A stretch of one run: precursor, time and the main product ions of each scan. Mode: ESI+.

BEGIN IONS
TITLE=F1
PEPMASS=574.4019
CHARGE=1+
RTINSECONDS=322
184.0312 9
256.1826 17
290.2235 9
291.1120 10
343.2802 12
368.2003 8
383.4184 7
385.2435 8
427.9317 10
444.3085 12
449.7140 9
476.1847 8
477.1322 28
487.1926 16
489.2275 20
507.2983 15
511.0841 15
512.0427 10
514.0444 25
515.1759 27
516.2540 29
529.2200 11
530.1312 7
555.4857 43
556.4438 100
557.2780 39
564.7442 12
574.3956 37
END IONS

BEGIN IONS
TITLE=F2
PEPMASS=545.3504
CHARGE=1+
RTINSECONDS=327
210.9572 26
223.0438 9
283.2496 10
303.3555 8
339.4048 10
356.2360 10
357.1856 13
369.1079 11
374.7415 13
385.3122 15
399.4853 9
433.2991 8
443.3569 10
447.1638 20
459.1412 8
460.0161 21
461.3139 17
482.1805 9
485.0025 20
486.1731 28
489.1100 12
503.0899 10
509.1701 8
510.2779 8
518.9734 9
527.3997 100
528.4291 13
536.9026 8
END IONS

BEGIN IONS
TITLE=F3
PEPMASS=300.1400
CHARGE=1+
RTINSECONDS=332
69.9854 6
95.0181 14
101.0951 10
114.0946 16
150.8148 3
154.0020 6
167.0104 5
168.1847 6
176.0240 8
194.0441 5
199.1445 7
212.1629 4
223.1891 3
239.2837 11
240.1206 25
241.1823 10
243.1530 5
244.1791 17
254.2669 17
258.0386 6
258.9434 4
264.0603 4
282.1673 53
283.2742 100
END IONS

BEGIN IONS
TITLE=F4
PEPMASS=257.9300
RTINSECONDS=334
97.1094 7
98.9453 8
129.0888 8
133.0430 7
135.1411 11
147.0369 9
153.9797 7
160.0489 6
164.0908 8
171.0990 8
173.2147 7
185.1798 7
188.9729 9
193.9815 9
195.1981 15
197.1137 14
197.9920 15
199.1080 36
201.1013 7
213.1880 10
216.1222 8
216.9409 19
222.2555 9
230.1540 11
237.8742 7
239.0145 9
240.0823 49
241.1499 100
END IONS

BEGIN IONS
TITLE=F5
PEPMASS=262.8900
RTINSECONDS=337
109.1154 6
121.1329 7
123.1114 5
132.0439 25
137.0536 3
149.1226 5
161.0402 6
162.9887 7
165.1846 6
167.0940 4
175.1326 4
179.2114 3
193.1846 3
202.1094 4
203.1842 10
205.0179 6
207.2211 3
217.1733 3
244.1573 10
245.1975 100
END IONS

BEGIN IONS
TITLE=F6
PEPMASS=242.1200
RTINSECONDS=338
88.0768 6
98.0733 5
99.0687 7
115.1404 7
123.1112 9
138.0931 19
140.0592 4
165.0780 7
166.1927 7
169.1142 4
182.2040 100
184.0688 5
185.1684 19
200.1371 11
206.2472 7
207.0018 18
208.0943 6
211.2675 9
214.1706 8
225.1801 63
END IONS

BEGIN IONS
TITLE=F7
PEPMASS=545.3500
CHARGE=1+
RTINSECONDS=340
229.0091 4
247.3110 4
249.1582 6
272.2657 10
279.1837 7
325.2594 6
357.1300 6
385.1677 12
415.4522 14
425.1640 4
431.4088 5
451.9286 23
457.0832 5
460.1896 34
461.1833 4
481.8202 10
485.2371 54
486.2069 20
487.2656 7
498.6903 4
501.3528 4
503.2405 8
509.3922 16
517.3306 6
526.7047 29
527.3901 100
528.2490 10
536.4487 10
END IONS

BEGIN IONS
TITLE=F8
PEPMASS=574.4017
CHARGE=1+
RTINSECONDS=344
102.1029 36
164.1727 34
223.1326 36
272.9370 31
276.8166 34
290.3199 32
371.1591 66
441.6735 38
501.6923 37
533.0648 100
END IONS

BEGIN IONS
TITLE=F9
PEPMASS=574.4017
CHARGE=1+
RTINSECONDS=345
277.1394 10
291.2552 23
292.8462 13
357.1332 9
360.0783 10
373.1735 10
385.2806 12
399.3338 12
412.4415 9
419.2863 11
448.1926 10
475.9539 25
486.3535 10
487.2917 24
488.6569 31
492.9909 9
511.1064 36
513.8623 34
514.7053 49
515.9840 24
520.7717 9
523.3711 10
532.8823 19
538.5693 29
539.4138 12
555.3844 100
556.4566 76
557.2510 87
END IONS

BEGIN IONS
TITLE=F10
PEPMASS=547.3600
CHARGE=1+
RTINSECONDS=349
133.0861 22
144.8722 8
234.9072 14
278.9243 6
284.8708 100
290.9488 7
291.2339 9
291.3614 7
292.2338 14
306.8524 52
366.3618 7
371.1632 8
386.8209 28
449.1092 9
455.1870 16
458.1866 6
466.7875 14
487.0829 9
489.2198 6
END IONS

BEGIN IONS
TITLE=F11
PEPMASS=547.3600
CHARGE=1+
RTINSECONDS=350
284.8794 5
323.2893 4
386.8578 3
418.1266 3
448.8907 8
455.1264 3
459.1783 3
466.9837 3
475.2245 8
486.6739 11
487.2884 36
488.3477 7
503.3193 5
511.2793 6
528.2993 9
529.4107 50
530.3032 100
538.3985 36
END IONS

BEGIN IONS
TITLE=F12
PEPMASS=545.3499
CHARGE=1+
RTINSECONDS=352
253.3149 5
281.1003 11
283.2840 8
295.2692 4
304.1250 3
362.3437 6
385.1219 4
415.3305 10
425.2597 4
441.7001 8
443.3098 6
447.2865 3
460.2571 5
461.1949 8
468.5677 10
485.1543 100
499.3574 3
509.1689 9
510.0472 5
518.4904 4
526.6946 16
527.3906 30
528.3411 16
END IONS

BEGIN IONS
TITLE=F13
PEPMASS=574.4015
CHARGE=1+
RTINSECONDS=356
277.2381 21
295.2724 6
339.2611 6
357.2157 6
419.3791 6
421.3542 8
431.3570 30
439.3308 6
479.9738 6
486.3696 10
487.2774 100
488.2162 43
489.0812 7
490.2480 8
511.2072 6
514.3444 12
516.2295 19
525.1595 10
528.5790 17
530.1874 7
538.5267 19
539.4279 9
544.2055 6
546.4175 9
555.4269 77
556.5416 90
557.3591 29
565.6881 27
END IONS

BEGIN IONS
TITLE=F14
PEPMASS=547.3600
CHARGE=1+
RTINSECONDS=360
317.3288 4
421.3690 4
431.3184 5
435.4099 4
449.0513 9
459.1876 5
475.1112 8
483.2332 4
487.2635 100
488.3347 7
493.4942 7
511.2772 5
528.3619 12
529.4346 77
530.3842 89
537.6512 5
538.4802 15
END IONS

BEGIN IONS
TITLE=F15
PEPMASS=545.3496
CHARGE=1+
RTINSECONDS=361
184.0142 27
185.0432 16
329.1599 11
371.0004 4
405.4652 44
423.2534 8
485.1378 4
526.2709 67
527.3195 100
528.2025 14
END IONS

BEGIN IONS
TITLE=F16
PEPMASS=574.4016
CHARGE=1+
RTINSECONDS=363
167.0170 13
209.0767 9
250.2570 8
279.2861 11
326.2510 37
334.1540 21
335.2658 14
367.3168 15
378.1524 10
398.4161 14
401.4439 17
430.4650 12
431.2130 12
448.1353 21
455.3983 15
457.4285 9
459.3885 20
481.4260 11
485.3862 9
487.3672 48
511.1334 20
515.2077 12
525.8967 10
536.4843 21
537.5576 9
555.4324 63
556.3672 100
557.1954 65
END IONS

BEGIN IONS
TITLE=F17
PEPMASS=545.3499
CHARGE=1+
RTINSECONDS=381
184.0737 100
185.0772 21
END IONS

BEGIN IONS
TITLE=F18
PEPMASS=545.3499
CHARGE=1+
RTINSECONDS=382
183.9971 67
184.9715 26
343.3439 3
484.1337 5
485.1028 30
487.3108 5
508.8580 5
509.5309 3
526.6365 13
527.3088 100
528.3370 7
END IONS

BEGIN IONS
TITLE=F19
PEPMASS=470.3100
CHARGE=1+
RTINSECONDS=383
104.1069 45
105.1104 15
184.0736 100
185.0771 46
186.0778 36
385.1784 17
452.3027 12
470.3141 38
END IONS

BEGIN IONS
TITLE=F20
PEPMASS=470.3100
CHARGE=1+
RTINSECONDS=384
104.1104 11
105.0636 4
184.0188 21
185.0453 8
186.0005 7
385.1766 9
410.3123 4
411.1926 6
434.3414 10
450.2135 5
451.3476 10
452.3419 100
453.3653 29
461.9691 30
END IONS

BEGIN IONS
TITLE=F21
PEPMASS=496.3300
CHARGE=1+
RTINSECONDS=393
103.9943 10
105.0405 4
184.0120 32
185.0062 13
185.9953 8
476.3694 5
477.3004 58
478.2650 100
END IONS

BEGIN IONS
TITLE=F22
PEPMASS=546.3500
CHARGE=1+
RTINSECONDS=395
104.1069 7
184.0736 100
185.0771 36
186.0779 22
END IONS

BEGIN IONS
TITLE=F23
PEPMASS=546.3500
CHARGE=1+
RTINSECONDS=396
183.9940 100
184.9866 35
185.9893 18
526.3308 4
527.2952 57
528.2745 94
529.2886 43
END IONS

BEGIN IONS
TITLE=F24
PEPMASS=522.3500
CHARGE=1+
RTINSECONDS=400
104.1070 4
184.0737 100
185.0772 41
186.0780 28
458.4078 3
END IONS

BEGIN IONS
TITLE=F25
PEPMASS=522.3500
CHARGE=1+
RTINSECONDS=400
183.9870 92
184.9810 40
185.9757 25
485.3485 4
486.3289 4
502.2687 4
503.2948 32
504.2610 100
END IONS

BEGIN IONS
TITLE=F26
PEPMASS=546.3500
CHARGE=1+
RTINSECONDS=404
104.1069 41
105.1102 12
184.0735 100
185.0771 34
186.0779 17
527.3346 5
528.3352 9
546.3461 18
END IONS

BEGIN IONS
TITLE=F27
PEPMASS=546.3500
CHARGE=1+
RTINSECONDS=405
184.0201 30
185.0337 10
186.0030 4
526.4726 4
527.3123 100
528.2905 69
529.4020 6
END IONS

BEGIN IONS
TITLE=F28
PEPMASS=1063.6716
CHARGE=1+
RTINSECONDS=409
104.1071 51
125.0001 4
184.0738 100
185.0774 3
258.1108 3
502.3306 7
520.3414 40
521.3438 8
526.3307 8
544.3412 40
545.3439 9
END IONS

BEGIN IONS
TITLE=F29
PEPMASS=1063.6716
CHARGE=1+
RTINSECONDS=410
502.2466 15
520.2490 81
526.2615 14
534.2819 6
544.2330 100
558.2448 6
623.3463 19
647.3608 21
END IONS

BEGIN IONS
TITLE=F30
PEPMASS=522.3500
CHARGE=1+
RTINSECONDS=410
104.1069 38
105.1103 12
184.0736 100
185.0771 38
186.0779 24
504.3357 8
522.3463 13
END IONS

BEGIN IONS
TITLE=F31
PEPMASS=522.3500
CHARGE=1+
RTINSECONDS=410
184.0437 25
185.0286 9
503.3705 100
504.3159 38
END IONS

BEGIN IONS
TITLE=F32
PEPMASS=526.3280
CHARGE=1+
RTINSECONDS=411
124.9394 14
171.0974 3
181.0021 49
199.1223 4
203.1582 4
269.2567 15
311.3345 4
327.2242 3
385.2785 37
467.2660 49
507.4244 4
508.3104 100
509.3942 18
END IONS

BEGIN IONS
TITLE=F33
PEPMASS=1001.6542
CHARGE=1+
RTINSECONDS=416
104.1071 57
184.0738 100
258.1107 4
464.3142 10
482.3253 57
502.3306 10
520.3411 58
END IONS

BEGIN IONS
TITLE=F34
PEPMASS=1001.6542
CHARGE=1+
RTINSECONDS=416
464.2147 14
482.2189 79
496.2269 5
502.2198 15
520.2237 100
534.2466 6
585.3103 20
623.3447 24
END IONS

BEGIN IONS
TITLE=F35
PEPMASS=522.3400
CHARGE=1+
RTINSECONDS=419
104.1069 46
105.1102 14
184.0736 100
185.0772 36
186.0779 26
504.3362 12
522.3463 32
END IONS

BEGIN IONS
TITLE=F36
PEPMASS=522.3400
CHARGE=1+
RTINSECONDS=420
184.0378 20
185.0427 9
186.0324 6
502.3774 4
503.3525 18
504.3424 100
END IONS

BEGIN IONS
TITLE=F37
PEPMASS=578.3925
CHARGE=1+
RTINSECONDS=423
211.1505 3
403.3640 4
421.5044 4
520.3380 100
541.4742 5
542.4147 3
559.4732 26
560.4986 19
561.5553 4
END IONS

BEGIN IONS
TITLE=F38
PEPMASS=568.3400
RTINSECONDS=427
104.1070 7
146.9820 63
184.0736 8
363.2899 27
385.2715 14
508.2530 4
509.2637 100
568.3376 29
END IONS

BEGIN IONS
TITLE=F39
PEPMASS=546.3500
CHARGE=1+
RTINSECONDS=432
104.1070 24
184.0735 100
528.3457 6
546.3569 12
END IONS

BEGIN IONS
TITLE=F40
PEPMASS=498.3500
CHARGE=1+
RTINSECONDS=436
104.1069 3
184.0736 100
185.0771 41
186.0780 31
498.3436 3
END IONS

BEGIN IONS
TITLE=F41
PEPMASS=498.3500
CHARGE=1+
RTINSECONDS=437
184.0228 99
185.0119 42
186.0250 28
478.3450 5
479.3236 37
480.3029 100
END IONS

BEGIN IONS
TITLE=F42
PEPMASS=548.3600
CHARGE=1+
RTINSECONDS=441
183.9712 27
184.9925 9
185.9792 4
528.3356 3
529.2903 55
530.2491 100
END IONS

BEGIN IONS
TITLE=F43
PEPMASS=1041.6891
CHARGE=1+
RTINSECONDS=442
104.1069 16
124.9999 3
184.0736 100
496.3406 6
528.3454 4
546.3563 22
END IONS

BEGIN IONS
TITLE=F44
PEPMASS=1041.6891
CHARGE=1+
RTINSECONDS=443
478.3130 10
496.3179 66
510.3950 4
528.3493 19
546.3158 100
560.4080 8
599.4163 21
729.3475 5
END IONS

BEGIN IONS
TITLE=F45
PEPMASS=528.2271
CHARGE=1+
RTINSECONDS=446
96.0807 100
181.0264 5
184.0737 12
387.2896 3
469.2717 6
528.2281 13
END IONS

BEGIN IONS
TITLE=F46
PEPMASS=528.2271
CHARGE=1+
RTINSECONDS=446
180.9845 5
184.0450 31
241.1959 10
271.3026 3
322.1679 8
377.1095 12
378.2105 39
387.2743 50
433.2437 9
448.2293 14
466.2300 3
467.2104 4
469.2652 37
472.2364 40
509.6076 11
510.3230 100
511.3622 6
END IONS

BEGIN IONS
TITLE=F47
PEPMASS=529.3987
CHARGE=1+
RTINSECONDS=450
184.0404 100
185.0349 23
511.4058 29
512.3887 92
END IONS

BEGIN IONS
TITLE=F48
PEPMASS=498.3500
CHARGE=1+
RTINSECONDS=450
104.1069 37
105.1102 11
184.0736 100
185.0772 32
186.0779 22
479.3334 4
480.3355 8
498.3461 23
END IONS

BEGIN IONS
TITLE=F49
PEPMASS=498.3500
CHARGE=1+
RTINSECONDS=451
104.0615 7
183.9883 30
184.9771 10
479.2792 100
480.1818 25
END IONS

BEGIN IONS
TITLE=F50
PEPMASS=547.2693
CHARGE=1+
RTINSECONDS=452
104.1069 40
105.1103 5
184.0735 100
185.0773 14
528.3466 4
529.3492 7
END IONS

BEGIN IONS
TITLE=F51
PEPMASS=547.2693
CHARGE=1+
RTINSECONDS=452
184.0136 30
185.1151 6
486.4600 4
487.3735 12
528.3505 49
529.3444 100
530.3659 9
END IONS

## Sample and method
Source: Homo sapiens
MS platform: LTQ Velos ETD
Preparation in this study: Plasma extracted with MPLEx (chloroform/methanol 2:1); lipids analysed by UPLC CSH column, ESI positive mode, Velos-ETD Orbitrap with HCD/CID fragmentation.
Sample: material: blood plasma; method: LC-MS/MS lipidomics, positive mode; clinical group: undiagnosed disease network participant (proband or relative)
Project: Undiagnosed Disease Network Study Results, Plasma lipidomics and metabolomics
